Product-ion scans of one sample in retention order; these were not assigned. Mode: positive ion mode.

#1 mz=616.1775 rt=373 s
strong (>30%): 616.177
medium (5-30%): 557.163 558.166 614.180 540.008
weak (<5%): 558.014 559.165 477.988 572.155 393.973 555.172 475.995 413.981 557.061

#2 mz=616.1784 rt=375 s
strong (>30%): 616.178 557.165
medium (5-30%): 558.164 614.182 540.000 477.989
weak (<5%): 393.970 104.107 572.156 559.165 475.992 558.016 498.148 555.165

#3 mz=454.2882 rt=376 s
strong (>30%): 255.233 313.275
medium (5-30%): 314.279 257.250 256.240 311.258 137.136 282.279

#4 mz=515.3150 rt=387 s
strong (>30%): 459.250 104.109
medium (5-30%): 313.276 460.250 146.982
weak (<5%): 86.098

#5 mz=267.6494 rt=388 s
strong (>30%): 184.076 104.110 112.992 86.099 216.981 172.953
medium (5-30%): 133.066 131.005 154.941 180.958 198.971 125.003 149.012 136.931

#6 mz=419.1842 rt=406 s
strong (>30%): 419.185
medium (5-30%): 321.143 341.181 359.189 221.056 146.985 416.315 285.112 360.192 361.226
weak (<5%): 203.045 313.204

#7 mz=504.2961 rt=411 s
strong (>30%): 283.266
medium (5-30%): 504.296 284.270 102.093 380.316
weak (<5%): 104.108 184.073 146.975

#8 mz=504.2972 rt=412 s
strong (>30%): 283.264 504.298
medium (5-30%): 284.268 102.094
weak (<5%): 380.313 341.306

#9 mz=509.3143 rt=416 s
strong (>30%): 509.314
medium (5-30%): 507.300 283.266 506.293
weak (<5%): 285.274 125.002

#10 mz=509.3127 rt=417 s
strong (>30%): 509.314
medium (5-30%): 507.299 339.291
weak (<5%): 283.258

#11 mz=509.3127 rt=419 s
strong (>30%): 509.315
medium (5-30%): 507.303
weak (<5%): 463.271 184.079

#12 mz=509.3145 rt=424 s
strong (>30%): 509.313 507.329
medium (5-30%): 309.278
weak (<5%): 339.293 104.107 507.200 433.203

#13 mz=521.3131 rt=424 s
strong (>30%): 184.075
medium (5-30%): 104.108 341.306 125.001
weak (<5%): 506.361 86.098 185.078 258.112 521.317

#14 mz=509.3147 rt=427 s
strong (>30%): 509.316 507.329
medium (5-30%): 309.280
weak (<5%): 184.071 367.324 368.324

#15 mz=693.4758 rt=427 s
strong (>30%): 693.477
medium (5-30%): 184.074

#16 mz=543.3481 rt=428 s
strong (>30%): 487.280 104.108
medium (5-30%): 341.305 488.285 146.984
weak (<5%): 86.098

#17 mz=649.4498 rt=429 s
strong (>30%): 649.449
medium (5-30%): 184.075
weak (<5%): 647.407

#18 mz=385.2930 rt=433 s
strong (>30%): 385.294
medium (5-30%): 283.265
weak (<5%): 324.328 284.274 242.161

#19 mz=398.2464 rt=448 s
strong (>30%): 398.246
weak (<5%): 297.280 298.283 396.228 184.074 339.222 331.217 163.017 337.210

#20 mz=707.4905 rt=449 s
strong (>30%): 707.491
medium (5-30%): 184.075
weak (<5%): 311.297 185.077 398.244

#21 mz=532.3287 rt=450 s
strong (>30%): 311.296 532.328
medium (5-30%): 312.300 102.092 408.346
weak (<5%): 313.303

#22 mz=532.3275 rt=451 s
strong (>30%): 311.295 532.329
medium (5-30%): 312.298 102.092 408.345

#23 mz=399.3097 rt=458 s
strong (>30%): 399.310
medium (5-30%): 311.298
weak (<5%): 339.223 131.083 175.016 217.108 331.215 298.280 163.016 283.258 357.236 337.206 159.115

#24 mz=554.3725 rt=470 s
strong (>30%): 554.373
weak (<5%): 299.201 184.074 426.322 426.827

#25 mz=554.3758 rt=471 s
strong (>30%): 554.374
weak (<5%): 184.073 299.203 369.336

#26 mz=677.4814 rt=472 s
strong (>30%): 677.483
medium (5-30%): 184.075
weak (<5%): 149.023

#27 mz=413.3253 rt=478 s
strong (>30%): 413.325
medium (5-30%): 311.294
weak (<5%): 312.297 337.218

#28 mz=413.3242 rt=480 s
strong (>30%): 413.324
medium (5-30%): 311.296
weak (<5%): 312.299 337.206

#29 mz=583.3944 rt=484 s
strong (>30%): 583.395
weak (<5%): 519.256 581.332

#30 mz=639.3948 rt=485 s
strong (>30%): 639.391
medium (5-30%): 637.380 283.264
weak (<5%): 255.228 184.073 567.278

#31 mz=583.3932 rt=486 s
strong (>30%): 583.396
weak (<5%): 184.074 581.373

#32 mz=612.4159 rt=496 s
strong (>30%): 612.417
medium (5-30%): 184.073
weak (<5%): 609.363

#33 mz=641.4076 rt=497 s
strong (>30%): 641.408 639.392
weak (<5%): 283.266 638.386 311.302 639.290 255.235

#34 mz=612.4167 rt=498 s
strong (>30%): 612.415
weak (<5%): 609.373 184.074

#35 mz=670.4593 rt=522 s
strong (>30%): 670.455
weak (<5%): 311.295 622.032 226.953 668.428 667.422 184.076 140.070

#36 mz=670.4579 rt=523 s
strong (>30%): 670.459
weak (<5%): 283.268 505.336 311.296 667.425 184.076 668.612

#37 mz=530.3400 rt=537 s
strong (>30%): 530.341 527.393 528.399
medium (5-30%): 528.324
weak (<5%): 329.247 134.060

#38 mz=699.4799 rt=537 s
strong (>30%): 699.479
medium (5-30%): 184.077 339.291 311.296
weak (<5%): 633.149 389.252 158.966 634.145 226.948 697.455 563.376

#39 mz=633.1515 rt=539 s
strong (>30%): 633.151
medium (5-30%): 630.082 357.069 630.750 630.410 356.068 355.071 329.244 301.063 224.068 299.067 225.044 225.067 226.955

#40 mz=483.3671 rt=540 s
strong (>30%): 483.367
medium (5-30%): 480.555

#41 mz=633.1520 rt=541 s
strong (>30%): 633.153 630.415
medium (5-30%): 630.084 630.751 357.069 299.065 226.954 301.060 356.072 358.074 158.967 285.012 631.085 355.068

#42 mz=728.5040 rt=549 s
strong (>30%): 728.502 184.075
medium (5-30%): 337.276 339.291 585.524 320.867
weak (<5%): 362.281 146.984 725.486 361.273 117.093 340.293 542.489 725.820

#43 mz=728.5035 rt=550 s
strong (>30%): 728.503 184.075
medium (5-30%): 337.276 339.291
weak (<5%): 585.526 726.511 338.280 226.953 146.985 362.275 361.281 320.867 725.523 586.534

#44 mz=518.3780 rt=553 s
strong (>30%): 361.194 417.258 362.199
medium (5-30%): 473.320 305.132 418.262 474.321
weak (<5%): 451.377 419.265 249.069 306.137 363.202

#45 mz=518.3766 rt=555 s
strong (>30%): 361.195 417.258 473.319
medium (5-30%): 362.197 305.131 418.259 474.326 451.378
weak (<5%): 306.135 249.070 158.967

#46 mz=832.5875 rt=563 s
strong (>30%): 146.984 832.581 184.075 649.518 773.510 830.568 650.521 774.515
medium (5-30%): 208.000 627.533 651.537 647.498 776.602 652.599

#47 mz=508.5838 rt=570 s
strong (>30%): 508.583
medium (5-30%): 184.891

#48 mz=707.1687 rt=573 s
strong (>30%): 184.075 311.298
medium (5-30%): 707.170 226.952 185.077 703.456 703.812 200.953 688.466 223.063 125.002 371.108 705.424 705.570

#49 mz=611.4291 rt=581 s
strong (>30%): 611.427 184.075 282.281
medium (5-30%): 608.465 310.315 327.339 299.308 565.565 104.109 281.296 609.470 283.281 566.570 311.317

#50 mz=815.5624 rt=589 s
strong (>30%): 184.075 815.564
medium (5-30%): 812.520 207.998 813.529 185.080 627.532 628.547 629.551 226.953 812.607
weak (<5%): 164.010 186.080 813.612

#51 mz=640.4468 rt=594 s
strong (>30%): 640.445
weak (<5%): 145.102 226.956 129.987

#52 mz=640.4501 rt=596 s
strong (>30%): 640.447
medium (5-30%): 311.301 145.105 226.954
weak (<5%): 158.967 265.964 200.955

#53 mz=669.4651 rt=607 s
strong (>30%): 669.470 226.954
medium (5-30%): 158.967 283.268 90.978
weak (<5%): 129.990 622.017 311.297 667.943

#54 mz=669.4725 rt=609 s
strong (>30%): 669.468 226.953
medium (5-30%): 158.966 90.977 129.990 311.296 283.267 622.037
weak (<5%): 265.963

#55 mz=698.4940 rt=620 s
strong (>30%): 698.489 226.954
medium (5-30%): 158.968 216.921 90.980 696.786 627.440
weak (<5%): 311.297 218.916

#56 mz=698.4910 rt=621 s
strong (>30%): 698.489 226.954
medium (5-30%): 158.967 90.979 265.965 362.925 216.925 311.295 129.988
weak (<5%): 696.643 218.920 627.429 255.932

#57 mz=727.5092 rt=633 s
strong (>30%): 727.511
medium (5-30%): 226.954 158.965 216.924 129.991 265.962 320.864 648.546
weak (<5%): 685.437 725.569

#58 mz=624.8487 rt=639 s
strong (>30%): 622.030
medium (5-30%): 623.033 540.007
weak (<5%): 226.954 558.018

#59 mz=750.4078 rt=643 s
strong (>30%): 709.382 711.382 710.384
medium (5-30%): 712.383 226.954 216.924
weak (<5%): 361.280 158.968

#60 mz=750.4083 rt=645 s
strong (>30%): 709.382 711.382 710.384
medium (5-30%): 712.386 226.953
weak (<5%): 216.924

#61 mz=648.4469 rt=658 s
strong (>30%): 648.447
medium (5-30%): 226.953 265.966 90.977 129.989 158.966 242.925

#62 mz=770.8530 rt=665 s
strong (>30%): 226.954
medium (5-30%): 362.928 430.914 158.966 265.963 294.941 90.978
weak (<5%): 129.990 164.010

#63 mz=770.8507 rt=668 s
strong (>30%): 226.953
medium (5-30%): 362.929 158.966 430.915 294.940 265.964
weak (<5%): 90.978 164.011 227.956 727.468

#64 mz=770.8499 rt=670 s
strong (>30%): 226.953
medium (5-30%): 362.929 158.965 430.915 265.966 90.978 727.468 294.942
weak (<5%): 498.905 227.957 363.935

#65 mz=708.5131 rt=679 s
strong (>30%): 607.394 663.455 551.330 495.266 664.457 608.395 552.333
medium (5-30%): 496.269 226.953 265.964 439.205 609.400 158.966 665.461

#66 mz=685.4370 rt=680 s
strong (>30%): 685.437
weak (<5%): 226.952

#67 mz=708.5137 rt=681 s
strong (>30%): 607.392 551.331 663.455 495.267 608.393 664.458 552.333
medium (5-30%): 496.273 665.466 265.962 439.206 609.402 553.333 226.951

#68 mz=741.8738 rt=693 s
strong (>30%): 265.964 226.953
medium (5-30%): 158.967 401.938 129.989 599.507 197.978 430.919 266.966 90.980 200.954 362.928 600.508 469.928

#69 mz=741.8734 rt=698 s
strong (>30%): 265.964 226.954
medium (5-30%): 129.988 158.966 197.975 401.938 599.498 90.977 600.508 362.928 313.278 469.929 294.941
weak (<5%): 200.956

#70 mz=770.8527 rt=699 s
strong (>30%): 226.954
medium (5-30%): 362.928 158.965 430.916 294.941 265.965 90.977
weak (<5%): 227.958 129.989 498.905

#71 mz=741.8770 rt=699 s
strong (>30%): 265.965 226.953
medium (5-30%): 158.966 599.504 129.990 197.976 401.942 469.925 362.934 430.912 216.924

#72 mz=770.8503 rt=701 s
strong (>30%): 226.953
medium (5-30%): 362.928 158.966 430.915 265.962
weak (<5%): 294.940 227.956 90.977 129.988

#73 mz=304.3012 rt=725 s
strong (>30%): 304.301
medium (5-30%): 80.050

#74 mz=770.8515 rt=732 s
strong (>30%): 226.953
medium (5-30%): 362.927 430.915 158.966 294.939 90.978
weak (<5%): 227.955 184.075 727.471 709.513

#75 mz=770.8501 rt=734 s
strong (>30%): 226.954
medium (5-30%): 362.927 158.965 430.916 90.979 184.076 294.942
weak (<5%): 727.459 227.957 768.585 709.523 146.985

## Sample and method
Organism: Mus musculus
Acquired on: impact
Preparation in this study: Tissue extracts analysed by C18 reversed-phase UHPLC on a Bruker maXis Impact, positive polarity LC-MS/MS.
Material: cervix
Treatment: Trichomonas colonization
Method: C18 RP-UHPLC positive maXis Impact
Keywords: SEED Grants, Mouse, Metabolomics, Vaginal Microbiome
